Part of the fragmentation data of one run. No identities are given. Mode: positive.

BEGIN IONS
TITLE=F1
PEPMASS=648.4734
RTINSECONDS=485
99.0786 261
108.0733 271
115.0791 999
117.0678 290
173.0228 278
174.1207 209
233.1759 554
310.2206 239
369.3134 253
421.3260 214
475.2447 261
508.3934 300
568.4254 672
569.4399 445
590.3952 559
618.4243 226
645.4309 226
646.3978 280
END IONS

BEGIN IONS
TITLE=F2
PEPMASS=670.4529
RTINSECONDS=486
117.0682 53
121.1278 48
175.1075 48
241.0350 37
244.1681 43
245.1945 33
307.1054 37
354.2445 44
363.2460 51
500.3359 63
505.3406 53
545.4299 34
549.4931 45
621.4229 39
622.0341 110
648.3634 46
668.3143 35
670.4564 999
END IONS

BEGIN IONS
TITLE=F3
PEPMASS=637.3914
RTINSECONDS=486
173.1255 141
185.1409 95
190.0910 139
207.0961 98
211.0977 999
212.0975 132
230.0801 102
257.2043 97
271.1156 199
292.1568 167
294.1652 108
381.2772 113
524.2511 106
576.1321 124
576.3807 140
577.3712 138
635.4208 102
637.3920 594
END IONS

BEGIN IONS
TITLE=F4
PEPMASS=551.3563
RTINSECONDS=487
106.0337 153
145.9504 148
185.0817 626
186.0836 152
191.1479 133
206.1184 127
218.1594 127
232.1415 107
280.1631 171
303.2271 118
327.1065 107
377.3519 117
424.2672 107
439.2193 155
439.2762 115
440.2357 123
549.3331 149
551.3484 999
END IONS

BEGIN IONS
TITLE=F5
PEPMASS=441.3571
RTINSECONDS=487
105.0673 65
125.0964 94
135.1210 145
173.1272 106
191.1858 73
207.1688 89
219.2092 118
231.1757 76
264.1094 82
270.2258 64
324.2871 69
328.1840 155
329.2055 79
353.2917 67
383.3300 72
397.3105 75
425.3909 73
441.3558 999
END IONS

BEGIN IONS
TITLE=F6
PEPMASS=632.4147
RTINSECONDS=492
193.0831 69
209.0837 76
216.1423 97
220.1359 66
262.1395 112
293.1692 185
308.1471 368
516.3163 65
520.2960 70
570.3766 66
572.3929 223
573.3980 123
629.2709 172
629.4023 292
630.2767 186
630.3943 247
630.4340 131
632.4108 999
END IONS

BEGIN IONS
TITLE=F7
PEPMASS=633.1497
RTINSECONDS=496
211.1018 52
223.0662 76
248.1329 100
249.1292 59
266.1367 138
288.0094 53
293.1715 266
294.1734 86
307.1885 39
319.1895 49
355.0687 84
356.0691 102
357.0671 109
477.3120 48
545.2568 86
605.2803 37
630.4230 40
633.1487 999
END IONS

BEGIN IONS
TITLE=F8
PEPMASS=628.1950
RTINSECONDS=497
223.0634 651
224.0635 232
225.0460 319
266.1331 132
267.0015 132
281.0534 447
285.0114 238
287.0094 130
293.1722 180
299.0601 425
300.0658 200
341.0184 138
342.0191 146
355.0717 999
356.0658 290
463.3029 280
464.3084 225
572.3860 133
END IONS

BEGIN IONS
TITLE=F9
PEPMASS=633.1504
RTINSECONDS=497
115.0530 175
125.0965 119
157.1039 117
190.1455 119
225.0591 300
238.1171 146
248.1234 313
266.1391 416
284.1497 139
289.0873 145
293.1736 227
363.1799 123
460.2778 148
477.3165 155
572.3906 138
630.3940 122
631.3920 321
633.1506 999
END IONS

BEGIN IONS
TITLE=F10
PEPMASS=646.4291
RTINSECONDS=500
105.0748 104
173.1322 67
210.1308 84
223.0993 149
234.1487 441
262.1437 107
280.1572 243
310.3135 83
474.2889 267
475.2914 93
532.2910 75
532.3306 70
535.3045 66
586.4034 320
587.4139 153
589.3669 71
644.4087 238
646.4295 999
END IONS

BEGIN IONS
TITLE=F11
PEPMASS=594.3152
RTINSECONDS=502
105.0688 21
107.0484 18
117.0697 74
118.1066 14
120.0874 14
163.1501 15
191.1785 13
209.1392 15
244.1056 36
245.1188 35
246.1296 42
262.1538 15
270.1404 15
309.1604 17
320.1363 19
479.2603 18
481.1898 16
594.3132 999
END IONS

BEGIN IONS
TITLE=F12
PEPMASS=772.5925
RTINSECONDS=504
155.1447 117
184.0726 999
245.2230 72
247.2428 79
257.2259 260
274.2496 296
275.2374 354
276.2410 76
280.2602 101
292.2630 369
300.2880 555
301.2946 98
556.5026 92
574.5172 322
575.5149 126
592.5266 180
593.5396 77
756.5549 73
END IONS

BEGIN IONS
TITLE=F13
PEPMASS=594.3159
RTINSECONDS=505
105.0474 18
117.0738 45
118.0736 13
119.0867 17
182.1156 12
227.1416 14
236.1303 13
244.1142 75
245.1252 25
245.1712 14
285.0104 13
310.3076 13
338.2202 27
361.1935 16
454.2418 15
521.3129 14
533.2984 14
594.3154 999
END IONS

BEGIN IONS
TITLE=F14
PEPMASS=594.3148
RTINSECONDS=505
105.0676 23
117.0736 20
119.0658 16
126.0957 18
135.1736 19
194.0987 17
197.9633 16
236.1232 36
244.1105 129
246.1448 27
247.1201 16
267.0998 20
315.3112 18
409.3438 18
463.3444 20
479.2365 16
591.3765 17
594.3170 999
END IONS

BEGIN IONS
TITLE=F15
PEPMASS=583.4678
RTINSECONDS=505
109.1030 406
163.1079 352
182.9645 363
199.1098 474
208.1316 428
236.1197 482
238.1177 593
248.1061 331
296.1176 345
346.1886 385
365.2884 428
421.2198 327
475.9943 334
558.0146 949
580.1917 417
580.2635 999
581.2688 460
581.4315 334
END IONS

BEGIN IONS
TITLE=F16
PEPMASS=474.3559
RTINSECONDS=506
111.1165 35
138.0928 25
170.0166 24
189.1218 21
193.0093 24
220.1736 22
221.0803 26
231.1368 28
235.1021 21
250.1126 34
287.1718 21
304.1168 24
346.2812 26
362.2324 325
363.2322 54
390.2601 22
399.3635 25
474.3516 999
END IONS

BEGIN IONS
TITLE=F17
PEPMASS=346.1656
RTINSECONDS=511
123.1194 117
128.0594 63
137.1333 55
162.0382 49
164.0637 54
166.9821 122
167.9926 999
168.9939 51
178.7981 55
208.0245 212
209.0322 62
210.0089 59
234.0427 116
270.2969 48
344.2011 55
344.3099 43
END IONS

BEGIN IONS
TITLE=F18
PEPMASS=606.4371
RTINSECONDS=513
117.0667 137
177.0916 116
190.1291 151
235.1367 217
248.1350 117
258.1511 369
259.1548 119
264.1273 131
276.1585 999
277.1564 119
322.1635 570
336.1817 450
364.1745 161
434.2952 182
448.3024 155
449.3148 121
494.3001 135
606.4304 251
END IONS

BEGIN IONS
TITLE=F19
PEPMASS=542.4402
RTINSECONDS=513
105.0705 114
120.0691 110
123.0424 141
125.0942 130
140.0712 668
148.1185 110
158.0801 999
173.0587 110
176.0933 308
182.0066 93
237.1106 105
241.0770 107
383.1343 104
409.2059 102
459.0611 94
524.4266 314
525.4278 125
542.4434 326
END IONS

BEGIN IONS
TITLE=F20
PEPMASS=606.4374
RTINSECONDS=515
189.1255 129
190.1216 282
217.1260 310
234.1447 161
235.1353 374
258.1516 519
259.1544 191
276.1603 999
277.1638 291
304.1602 195
322.1662 705
336.1804 763
364.1736 248
382.1850 152
434.2885 754
435.2951 168
494.3137 142
606.4399 370
END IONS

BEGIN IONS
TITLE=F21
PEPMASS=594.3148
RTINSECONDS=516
117.0681 87
129.0559 30
145.1000 53
164.0668 40
179.0919 30
190.1301 27
229.0901 48
240.2168 28
243.1366 28
244.1104 85
286.1551 42
361.1714 27
363.1754 162
364.1757 54
393.3115 26
418.1428 35
504.2596 27
594.3134 999
END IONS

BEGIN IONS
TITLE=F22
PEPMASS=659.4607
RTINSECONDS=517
221.0834 75
223.1435 63
239.0891 64
270.1525 60
334.1269 73
353.2000 83
402.2795 80
417.2805 125
465.3309 61
467.3389 60
487.3090 83
547.3321 111
577.4550 105
578.4619 59
599.4279 199
600.4393 99
657.4302 675
659.4579 999
END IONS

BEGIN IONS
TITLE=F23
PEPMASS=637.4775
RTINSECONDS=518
145.0277 319
177.0563 999
223.1461 718
224.1494 191
251.1396 634
269.1496 798
311.1580 661
335.1946 229
353.2078 514
363.2651 502
381.2729 928
395.2938 198
423.2888 919
424.2886 201
441.2942 375
465.3294 389
553.4201 478
577.4586 310
END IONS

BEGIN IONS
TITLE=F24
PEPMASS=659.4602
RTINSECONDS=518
193.0871 288
195.1014 140
221.0756 134
239.0886 161
257.0948 107
269.1467 230
312.1601 113
333.1422 231
443.3419 122
465.3396 117
547.3290 231
577.4586 194
599.4360 464
600.4311 128
601.4401 114
657.4285 256
657.4996 139
659.4589 999
END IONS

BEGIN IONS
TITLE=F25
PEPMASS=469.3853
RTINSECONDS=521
100.1004 89
124.1128 81
137.1400 93
161.1287 82
167.0358 82
167.0813 109
180.1074 72
188.9870 74
201.0891 97
231.1706 92
279.0870 77
305.2182 74
319.3437 98
356.2227 88
437.3541 95
467.3242 113
467.3750 75
469.3856 999
END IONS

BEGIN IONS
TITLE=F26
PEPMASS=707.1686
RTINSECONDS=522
184.0696 74
223.0613 65
227.0403 37
267.9953 53
285.0530 34
287.0088 36
299.0655 42
301.0620 33
341.0172 58
355.0762 69
356.0708 58
357.0692 168
358.0702 77
360.0298 48
374.0971 34
704.5179 40
705.5239 60
707.1670 999
END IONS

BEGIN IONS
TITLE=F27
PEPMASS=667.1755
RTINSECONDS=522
147.0640 180
149.0467 144
167.0536 281
207.0308 188
225.0416 479
239.0975 126
267.0011 150
281.0504 226
299.0638 197
341.0167 999
342.0136 187
343.0173 154
355.0707 358
359.0291 880
360.0307 262
400.9843 129
429.0873 218
622.0275 157
END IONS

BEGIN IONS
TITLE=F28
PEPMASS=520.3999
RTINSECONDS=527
145.1005 32
149.0961 109
163.1095 67
190.1255 102
191.1065 324
192.1075 55
208.1328 43
209.1151 32
232.1326 121
250.1434 999
251.1470 186
278.1375 160
279.1436 35
296.1488 150
297.1533 33
408.2739 152
409.2711 37
520.3969 290
END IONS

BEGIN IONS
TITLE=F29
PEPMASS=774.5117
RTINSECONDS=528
184.0732 138
227.1339 38
260.1578 41
288.1579 82
306.1727 75
316.1516 57
334.1624 128
335.1711 80
447.3009 39
505.3351 39
563.3823 41
602.3647 47
603.3708 39
662.3930 43
714.4930 95
715.4978 80
772.4933 77
774.5106 999
END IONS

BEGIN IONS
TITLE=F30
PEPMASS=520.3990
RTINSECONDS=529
146.0274 84
149.0951 282
149.1378 112
153.1265 87
163.1103 91
188.1065 89
190.1219 109
191.1080 165
192.1077 107
209.1183 230
236.1303 112
250.1418 999
251.1496 106
278.1367 361
296.1527 188
366.3665 168
408.2752 100
520.3965 204
END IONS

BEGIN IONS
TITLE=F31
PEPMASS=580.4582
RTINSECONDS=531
107.0480 62
121.0659 62
150.0935 59
163.1082 48
188.1073 43
190.1225 185
192.1409 196
193.0898 45
193.1428 52
218.1145 131
220.0942 133
220.1350 63
236.1291 171
262.1062 175
264.1228 999
265.1334 88
280.1187 52
577.3945 67
END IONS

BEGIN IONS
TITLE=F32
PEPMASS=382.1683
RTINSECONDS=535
107.0773 52
165.9779 256
166.9849 176
186.1239 52
199.9687 999
200.9685 148
201.9601 83
250.1943 35
255.1315 48
278.2849 34
285.2902 41
295.2433 39
298.2524 73
298.3173 74
338.3332 36
340.3560 682
341.3557 158
367.2320 34
END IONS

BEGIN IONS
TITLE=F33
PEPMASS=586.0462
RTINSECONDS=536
107.0910 138
135.1201 96
149.1357 97
191.0720 147
209.0845 108
211.0928 96
245.1335 96
274.9349 95
393.9840 160
397.3323 113
398.3453 114
423.3614 170
469.2208 100
540.0051 106
558.0209 999
583.2881 104
583.3952 165
586.0484 303
END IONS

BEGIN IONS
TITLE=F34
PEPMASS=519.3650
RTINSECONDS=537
191.1112 151
193.0928 147
215.0453 149
223.0542 147
224.1530 157
251.1692 180
278.2195 141
281.2957 141
295.1226 227
309.0973 147
364.1409 134
364.1762 216
407.2354 212
463.4349 143
507.2478 151
516.4000 136
517.3965 220
519.3644 999
END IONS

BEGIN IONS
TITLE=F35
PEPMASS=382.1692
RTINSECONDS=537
95.0822 74
156.9740 73
157.1030 141
165.9796 157
166.9841 364
199.9671 999
200.9755 270
202.9667 69
223.1440 77
228.2262 115
282.0909 67
298.3102 219
307.1987 107
340.3579 140
341.2201 95
363.2634 76
367.2438 70
380.3320 111
END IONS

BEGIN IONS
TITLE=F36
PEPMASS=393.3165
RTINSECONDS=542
107.0904 128
109.1034 170
110.0995 130
119.0897 119
145.1057 137
156.0804 117
171.1496 118
173.0964 132
185.0951 113
197.1296 149
207.0277 113
253.1567 664
265.2043 152
268.1816 999
269.1892 115
279.1516 115
391.1944 125
393.3115 835
END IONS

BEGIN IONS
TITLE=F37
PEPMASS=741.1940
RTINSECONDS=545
147.0658 225
149.0467 206
167.0551 226
221.0857 348
225.0433 283
239.0956 390
281.0518 813
282.0532 273
299.0621 999
300.0634 384
326.9703 145
341.0175 404
355.0710 318
356.0688 147
359.0289 584
360.0290 160
415.0396 290
429.0895 203
END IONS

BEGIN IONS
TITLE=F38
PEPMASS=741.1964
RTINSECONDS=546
147.0659 226
149.0445 292
167.0549 168
221.0847 168
225.0418 207
239.0939 243
281.0494 388
282.0528 226
283.0476 161
299.0631 999
300.0578 240
341.0180 453
344.9770 141
355.0712 153
359.0269 387
360.0288 151
415.0380 241
429.0866 136
END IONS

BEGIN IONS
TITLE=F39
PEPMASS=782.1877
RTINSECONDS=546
149.1319 113
184.0730 535
185.0792 193
192.1818 100
223.0632 151
260.1841 103
287.0160 136
287.1661 112
305.1472 110
343.0278 121
355.0658 133
357.0706 288
358.0710 162
358.1344 97
431.0806 117
603.5349 111
607.4256 141
782.1861 999
END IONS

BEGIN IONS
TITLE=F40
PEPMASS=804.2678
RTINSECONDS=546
125.1345 73
165.0703 75
169.1292 66
180.8685 73
181.0872 71
184.0736 999
252.0854 77
273.1848 64
274.1378 85
348.1826 77
453.2807 65
463.2858 101
477.3355 77
579.2547 87
622.4813 67
679.3872 67
801.5717 88
802.5457 120
END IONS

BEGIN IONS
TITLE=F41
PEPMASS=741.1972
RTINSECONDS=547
147.0625 175
149.0428 258
167.0555 444
221.0886 249
225.0451 219
239.0939 639
266.9996 172
281.0483 791
282.0561 152
299.0613 999
300.0609 150
341.0175 696
341.1520 130
345.9697 166
359.0294 265
415.0349 307
417.0269 193
429.0868 152
END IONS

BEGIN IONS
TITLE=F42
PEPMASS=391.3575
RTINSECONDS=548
95.0905 167
105.0714 189
125.0585 999
134.0923 183
149.0233 465
167.1027 405
181.1218 340
194.1125 176
251.2047 205
253.1599 180
267.1795 194
268.1810 214
269.1974 427
270.2805 167
293.2653 169
297.2216 178
310.3255 169
391.3604 723
END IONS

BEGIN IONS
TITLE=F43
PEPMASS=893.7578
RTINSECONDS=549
163.1131 44
164.1226 45
165.0900 133
177.0894 29
179.1077 38
181.1255 30
205.1202 79
289.2112 36
345.2729 30
373.3100 54
406.1837 28
412.3649 31
429.3705 999
430.3720 377
431.3812 75
593.2840 35
814.5236 36
891.6721 28
END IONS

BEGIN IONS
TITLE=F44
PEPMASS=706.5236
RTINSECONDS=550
169.1361 75
177.0896 129
255.1142 82
281.1384 91
299.2464 86
306.1375 162
324.1523 174
352.1339 142
370.1506 118
418.2520 140
438.2826 255
464.2614 96
482.2725 332
483.2890 79
563.5002 77
594.4009 310
595.4066 178
706.5264 999
END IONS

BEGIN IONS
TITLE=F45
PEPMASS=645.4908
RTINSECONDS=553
177.0884 999
178.0914 147
179.0691 75
193.1195 305
209.1183 109
245.1280 107
265.1778 371
286.1511 79
287.1447 79
309.2043 303
322.1622 73
332.2234 78
337.2353 206
364.3549 243
378.2260 287
406.2213 108
469.3498 99
559.3936 85
END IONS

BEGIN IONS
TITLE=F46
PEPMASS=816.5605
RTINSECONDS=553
265.1075 100
280.1611 69
281.1093 64
293.1742 51
300.1559 64
306.2157 48
316.1491 67
319.1062 55
362.1573 83
518.3883 75
591.4886 68
629.4540 50
704.4400 115
756.5477 160
759.5109 58
814.5331 204
815.0325 238
816.5607 999
END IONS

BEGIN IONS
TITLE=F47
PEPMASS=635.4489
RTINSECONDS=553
137.0639 33
169.0497 38
180.0818 35
183.1506 42
231.1195 33
369.3955 33
389.2949 32
409.2046 31
437.3643 29
502.4122 31
521.3027 76
523.3184 121
523.3689 50
524.3253 45
632.5052 43
633.4407 189
633.5490 33
635.4487 999
END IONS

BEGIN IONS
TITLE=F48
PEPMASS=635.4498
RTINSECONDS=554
95.0885 51
123.1160 57
185.1020 37
191.1465 33
200.1547 34
217.1129 34
219.2111 33
233.2292 37
288.9639 32
320.2289 38
411.1788 34
521.3086 204
522.2975 78
522.3369 44
523.3325 138
524.3191 112
633.4352 359
635.4479 999
END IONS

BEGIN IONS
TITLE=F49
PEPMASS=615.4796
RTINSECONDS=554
123.0792 73
151.0751 92
167.0647 130
169.0514 129
177.0881 999
178.0897 89
179.0755 135
193.1171 452
194.1197 95
195.0633 318
197.0813 92
221.0467 90
223.0603 377
241.0690 383
309.2039 173
337.2376 172
469.3488 206
470.3565 78
END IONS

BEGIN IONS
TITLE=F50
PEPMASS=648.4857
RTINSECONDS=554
176.1064 241
177.0912 344
190.1282 268
193.1144 235
227.1063 244
286.1419 588
287.1499 255
304.1546 335
309.1992 402
322.1685 268
332.2181 282
350.1627 407
360.2229 355
364.3565 999
378.2307 700
379.2340 298
406.2192 334
519.3618 262
END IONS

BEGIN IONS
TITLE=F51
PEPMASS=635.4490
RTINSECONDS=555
97.0666 51
109.1000 43
149.0656 38
155.1096 48
239.0825 38
241.0779 42
286.1856 47
323.2283 52
324.2181 44
409.1789 60
412.2122 42
465.3718 60
521.3087 263
522.3158 53
523.3177 99
633.4357 725
633.5640 50
635.4459 999
END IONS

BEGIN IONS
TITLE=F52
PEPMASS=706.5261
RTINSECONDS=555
175.1139 280
177.0905 329
217.1194 449
244.1344 619
246.1510 371
290.1428 277
316.1228 300
329.3176 272
335.1348 275
336.1471 439
370.1484 331
438.2849 447
482.2710 309
563.5114 314
594.4005 601
703.4447 395
704.4724 341
706.5267 999
END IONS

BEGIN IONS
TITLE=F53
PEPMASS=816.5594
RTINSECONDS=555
113.1291 72
144.0797 85
184.0770 115
278.2299 79
283.1271 82
290.1728 72
293.1753 115
319.0149 73
344.1548 93
362.1641 92
366.1965 75
391.2784 102
398.1911 80
592.4957 112
754.5134 103
814.5397 275
815.0303 109
816.5648 999
END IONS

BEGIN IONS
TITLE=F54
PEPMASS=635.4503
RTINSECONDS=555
96.0887 65
121.1007 44
165.0902 42
191.1106 50
216.1115 40
236.1568 41
255.2170 45
299.2272 42
411.2014 46
411.3190 46
465.3625 49
521.2529 47
521.3091 102
522.3047 91
523.3219 200
524.3314 95
633.4316 403
635.4441 999
END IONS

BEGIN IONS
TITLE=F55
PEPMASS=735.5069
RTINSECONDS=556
175.0771 145
193.0848 272
195.1026 166
238.1818 130
239.0911 215
257.1018 124
283.1179 152
320.1513 306
464.2633 128
497.3670 130
599.5090 128
675.4911 249
731.5357 477
732.5153 189
733.3883 179
733.4901 359
734.0008 148
735.4999 999
END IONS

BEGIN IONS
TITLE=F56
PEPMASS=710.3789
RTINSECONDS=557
109.0269 77
123.1180 84
184.0604 80
193.0867 143
204.1335 101
231.1172 87
238.1357 88
239.0958 143
244.1324 79
245.1347 103
246.1466 208
290.1422 129
294.1285 81
318.1335 261
368.2118 117
399.1819 75
424.2611 106
710.3839 999
END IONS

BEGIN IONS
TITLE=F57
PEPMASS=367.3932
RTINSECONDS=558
97.1050 149
125.0930 96
130.1592 130
175.1586 175
223.1251 92
256.2702 85
266.2965 101
284.2933 999
285.2939 218
286.3090 97
290.8947 98
323.2326 50
325.3728 84
363.3562 85
365.3091 97
END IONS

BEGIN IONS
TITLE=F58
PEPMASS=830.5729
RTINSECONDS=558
117.0727 70
155.1472 67
203.1227 53
294.2402 88
334.1629 72
335.1693 81
480.4023 53
598.4078 47
650.5716 148
651.5708 63
658.4210 58
659.4443 62
668.5695 67
669.5652 54
770.5518 131
771.5597 120
828.5560 169
830.5718 999
END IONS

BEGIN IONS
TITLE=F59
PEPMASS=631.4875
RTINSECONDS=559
121.1011 60
139.1140 76
167.0705 57
241.0726 96
245.1341 74
280.2566 70
313.2763 128
314.2729 59
319.2284 128
320.2255 84
331.2251 57
335.2212 60
375.2471 133
415.3512 61
465.3973 64
591.4009 57
629.4807 89
631.4909 999
END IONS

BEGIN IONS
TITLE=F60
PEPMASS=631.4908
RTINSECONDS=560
105.0368 48
183.1394 71
203.0528 60
215.1289 46
239.2497 43
252.2342 88
267.1209 50
293.0443 52
306.2237 48
319.2343 111
328.2638 44
349.2379 54
351.2053 63
375.2518 165
377.2725 65
428.3204 47
477.3055 50
631.4910 999
END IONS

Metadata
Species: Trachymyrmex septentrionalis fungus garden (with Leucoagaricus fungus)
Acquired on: maXis
Method: UPLC C18 reversed phase, maXis Q-TOF, ESI positive
Setting: New York (colony collection site)
Health: healthy
Latitude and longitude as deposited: 40.89 N, 72.82 W
Extract: dichloromethane-methanol 2:1
Material: fungus garden
Dataset: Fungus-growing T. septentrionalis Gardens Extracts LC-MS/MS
